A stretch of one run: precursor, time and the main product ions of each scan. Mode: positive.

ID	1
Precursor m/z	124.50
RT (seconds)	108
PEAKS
118.0878 | 100.0
58.0659 | 88.9
59.0731 | 37.5
70.0662 | 32.5
72.0818 | 26.5
60.0460 | 25.5
104.1082 | 21.1
55.0552 | 16.5
84.0458 | 12.3
60.0814 | 10.3
56.0510 | 10.0
119.0909 | 9.7
90.0561 | 8.7
84.0813 | 8.4

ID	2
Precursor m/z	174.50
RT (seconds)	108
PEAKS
118.0877 | 100.0
162.1134 | 68.8
70.0658 | 54.1
130.0884 | 41.6
84.0819 | 41.2
143.1197 | 38.1
85.0291 | 32.6
157.0997 | 30.6
145.0514 | 27.6
163.0592 | 19.0
116.0728 | 17.6
127.0393 | 17.6
103.0392 | 14.8
135.0044 | 14.3

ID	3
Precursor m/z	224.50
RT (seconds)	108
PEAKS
203.0524 | 100.0
204.0571 | 22.1
135.0036 | 18.8
80.9473 | 8.5
205.1593 | 8.0
205.0597 | 7.6
104.9905 | 7.0
90.9763 | 6.3
127.1228 | 6.0
149.0238 | 5.8
144.1009 | 4.6
70.0644 | 4.5
162.0510 | 4.2

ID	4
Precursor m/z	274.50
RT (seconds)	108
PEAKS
203.0520 | 100.0
149.0230 | 58.1
135.0025 | 55.5
80.9472 | 50.3
221.0184 | 34.8
258.1104 | 29.0
104.1068 | 24.9
204.0551 | 22.4
225.0350 | 20.6
165.0127 | 20.3
104.9921 | 18.9
82.9439 | 17.9
162.0493 | 17.0
124.9995 | 11.6

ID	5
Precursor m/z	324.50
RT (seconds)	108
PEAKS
203.0533 | 100.0
135.0033 | 79.5
80.9483 | 22.9
162.0506 | 20.1
280.0954 | 14.6
204.0570 | 10.9
221.0201 | 9.1
118.0867 | 8.5
138.9066 | 8.1
82.9449 | 7.7
160.0356 | 7.7
191.0399 | 7.5
140.9044 | 6.9
140.0667 | 6.6

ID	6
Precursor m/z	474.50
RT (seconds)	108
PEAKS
135.0034 | 100.0
203.0530 | 95.9
280.0950 | 55.4
314.7827 | 41.6
318.9721 | 37.0
341.0196 | 31.9
216.9219 | 30.9
162.0510 | 28.9
312.7839 | 28.7
198.8617 | 28.5
256.8219 | 28.2
316.7782 | 27.5
196.8660 | 26.3
191.0406 | 24.6

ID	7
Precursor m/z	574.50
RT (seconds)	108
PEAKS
135.0029 | 100.0
280.0927 | 80.1
256.8225 | 49.8
254.8230 | 38.7
198.8636 | 38.1
270.9750 | 35.7
203.0515 | 33.9
260.9506 | 31.9
338.9193 | 30.7
304.9756 | 29.6
315.0034 | 29.2
196.8666 | 28.6
359.0342 | 27.5
150.9778 | 26.6

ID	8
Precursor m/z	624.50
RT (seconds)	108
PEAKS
203.0544 | 100.0
280.0950 | 97.5
135.0043 | 95.0
256.8199 | 84.8
355.0726 | 66.9
254.8259 | 65.6
610.1883 | 60.0
432.6904 | 45.4
150.9773 | 45.0
430.6969 | 44.9
611.1861 | 40.8
383.1201 | 39.6
191.0414 | 39.3
315.0083 | 37.5

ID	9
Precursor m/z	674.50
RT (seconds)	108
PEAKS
203.0542 | 100.0
280.0940 | 50.2
383.1174 | 42.3
135.0038 | 40.2
304.9780 | 31.3
494.8329 | 27.0
254.8255 | 24.6
256.8211 | 23.2
150.9793 | 21.8
490.6556 | 21.5
359.0348 | 21.2
315.0082 | 21.1
219.0268 | 17.8
191.0414 | 17.6

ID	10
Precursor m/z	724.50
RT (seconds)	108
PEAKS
203.0518 | 100.0
383.1116 | 42.4
280.0910 | 42.2
219.0238 | 22.3
135.0010 | 19.8
372.7338 | 17.8
304.9742 | 17.4
315.0045 | 17.3
370.7385 | 16.6
150.9757 | 15.3
362.9318 | 14.9
548.6081 | 14.8
191.0395 | 14.5
256.8194 | 14.0

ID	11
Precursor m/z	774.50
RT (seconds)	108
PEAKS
203.0525 | 100.0
383.1153 | 65.9
280.0923 | 35.4
608.5674 | 28.2
432.6930 | 24.6
606.5706 | 22.9
219.0253 | 20.8
604.5751 | 20.8
430.6984 | 20.8
742.4276 | 17.0
135.0036 | 16.9
682.4998 | 15.3
610.5654 | 14.4
490.6545 | 14.3

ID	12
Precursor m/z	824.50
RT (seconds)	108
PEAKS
203.0545 | 100.0
383.1174 | 64.6
280.0941 | 39.7
219.0276 | 29.4
664.5291 | 23.1
666.5261 | 19.0
802.4174 | 16.0
780.4569 | 14.9
622.5394 | 14.0
658.6376 | 13.9
670.7140 | 13.5
550.6114 | 12.5
782.4594 | 12.5
548.6137 | 12.3

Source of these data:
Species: Homo sapiens
MS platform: TripleTOF 5600+
Method: SWATH positive mode
Clinical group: NASH without carcinoma
Material: serum
Data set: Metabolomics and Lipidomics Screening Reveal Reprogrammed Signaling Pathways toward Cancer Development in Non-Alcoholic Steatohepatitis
